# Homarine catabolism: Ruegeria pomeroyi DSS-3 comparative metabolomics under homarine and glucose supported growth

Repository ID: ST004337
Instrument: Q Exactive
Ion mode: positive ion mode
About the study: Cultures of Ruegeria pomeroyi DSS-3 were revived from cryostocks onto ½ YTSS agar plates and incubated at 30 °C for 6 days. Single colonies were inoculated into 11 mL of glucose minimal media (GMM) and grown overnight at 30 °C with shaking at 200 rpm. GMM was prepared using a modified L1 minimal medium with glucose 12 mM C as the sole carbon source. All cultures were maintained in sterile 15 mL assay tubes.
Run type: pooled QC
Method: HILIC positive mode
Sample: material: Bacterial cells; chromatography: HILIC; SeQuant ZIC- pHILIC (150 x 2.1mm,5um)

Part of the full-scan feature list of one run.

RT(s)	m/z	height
95	239.164	3.6e4
95	315.084	3.3e4
95	163.075	9.4e4
95	123.081	6.3e4
95	181.122	5.8e4
95	97.076	3.1e4
95	502.384	3.0e4
95	73.065	2.5e4
95	294.191	9.1e4
95	105.070	3.9e4
95	191.091	3.3e4
95	301.143	2.9e4
95	343.295	2.6e4
96	277.128	1.3e5
96	111.081	5.3e4
96	351.219	2.9e4
96	305.174	2.5e4
96	158.154	1.4e5
96	229.107	1.4e5
96	327.141	1.3e5
96	312.165	7.7e4
96	266.196	6.7e4
96	259.117	6.7e4
96	224.185	5.8e4
96	95.086	5.4e4
96	252.188	4.3e4
96	125.096	4.1e4
96	241.107	4.0e4
96	150.027	3.7e4
96	307.186	3.5e4
96	343.115	2.5e4
96	247.165	2.5e4
96	276.144	8.7e4
96	363.212	8.3e4
96	305.159	7.3e4
96	400.254	5.1e4
96	442.228	4.4e4
96	257.153	4.3e4
96	183.138	4.0e4
96	304.175	3.5e4
96	251.138	3.2e4
96	208.169	2.5e4
97	247.133	2.7e4
97	231.122	2.4e4
97	179.143	2.3e4
97	299.110	1.5e5
97	173.081	5.9e4
97	286.201	3.2e4
97	114.066	3.1e4
97	262.165	2.6e4
97	188.128	3.7e4
97	109.065	3.6e4
97	133.101	3.5e4
97	184.133	3.2e4
97	105.034	3.1e4
97	310.149	2.7e4
97	229.086	4.1e4
97	295.211	3.2e4
98	199.180	1.4e5
98	172.169	3.7e4
98	115.092	3.5e4
98	263.127	3.1e4
98	88.113	2.7e4
98	484.348	2.6e4
98	331.190	2.3e4
98	169.086	4.2e4
98	229.199	4.0e4
98	213.112	3.4e4
98	504.337	3.0e4
98	346.186	2.9e4
98	193.122	2.7e4
98	458.295	2.7e4
98	155.070	2.7e4
98	350.232	2.7e4
98	460.275	1.6e5
98	226.180	1.4e5
98	211.096	1.2e5
98	115.076	1.0e5
98	446.295	6.1e4
98	234.133	5.9e4
98	274.165	5.8e4
98	214.180	5.1e4
98	416.285	5.0e4
98	153.091	4.5e4
98	428.322	3.6e4
98	171.101	3.4e4
98	334.201	3.1e4
98	95.050	2.9e4
98	424.217	2.9e4
98	154.134	2.4e4
98	375.164	2.4e4
98	222.143	1.2e5
98	207.159	8.3e4
98	209.153	6.5e4
98	310.185	6.2e4
98	390.265	3.0e4
98	270.315	2.6e4
99	280.139	8.9e4
99	107.071	6.6e4
99	87.045	3.9e4
99	257.153	2.6e4
99	232.119	2.0e4
99	139.112	4.0e4
99	225.196	2.8e4
99	209.117	2.4e4
99	180.159	1.4e5
99	254.160	5.9e4
99	428.212	4.7e4
99	326.181	4.3e4
99	137.096	3.1e4
99	187.126	2.9e4
99	88.051	2.7e4
99	534.348	2.6e4
99	268.139	2.6e4
99	292.190	2.6e4
99	137.107	2.5e4
99	322.149	1.2e5
99	217.107	1.2e5
99	370.207	1.2e5
99	149.060	1.1e5
99	222.134	8.2e4
99	342.248	7.7e4
99	221.149	4.5e4
99	604.244	4.3e4
99	177.112	3.9e4
99	316.189	3.3e4
99	288.289	3.0e4
99	149.096	2.7e4
99	208.169	2.6e4
99	327.105	2.2e4
100	354.176	6.5e4
100	191.128	5.7e4
100	490.321	4.2e4
100	356.227	4.2e4
100	287.112	4.1e4
100	89.060	4.0e4
100	368.191	3.6e4
100	348.165	3.5e4
100	290.269	3.3e4
100	164.107	3.2e4
100	197.154	3.1e4
100	165.091	2.9e4
100	317.159	2.4e4
100	296.206	9.9e4
100	416.249	6.2e4
100	398.202	5.0e4
100	250.129	3.7e4
100	214.144	3.5e4
100	233.102	3.4e4
100	350.232	3.0e4
100	93.070	2.5e4
100	384.223	2.3e4
100	205.107	1.0e5
100	372.222	5.6e4
100	237.133	4.2e4
100	484.238	3.0e4
100	256.165	2.7e4
100	197.117	2.6e4
100	87.092	2.3e4
100	107.086	5.6e4
100	151.112	4.6e4
100	192.175	2.1e4
101	97.065	5.7e4
101	275.164	3.7e4
101	357.115	3.2e4
101	168.138	2.7e4
101	425.310	2.5e4
101	319.190	2.4e4
101	85.065	2.2e4
101	220.133	5.3e4
101	225.196	2.9e4
101	135.117	2.4e4
101	141.091	2.2e4
101	504.337	1.9e4
101	136.021	2.8e4
101	304.139	2.7e4
101	291.195	2.2e4
101	227.164	5.1e4
101	350.181	4.9e4
101	372.259	4.7e4
101	232.119	2.5e4
101	268.212	2.4e4
101	249.185	2.4e4
102	520.333	6.0e4
102	98.985	3.4e4
102	564.358	3.2e4
102	133.086	2.7e4
102	237.169	2.5e4
102	200.164	1.5e5
102	340.160	9.5e4
102	169.122	5.3e4
102	340.197	4.3e4
102	317.123	3.1e4
102	477.310	3.0e4
102	161.081	2.8e4
102	252.144	2.8e4
102	271.117	2.2e4
102	366.213	2.1e4
102	270.191	2.4e4
102	150.027	2.2e4
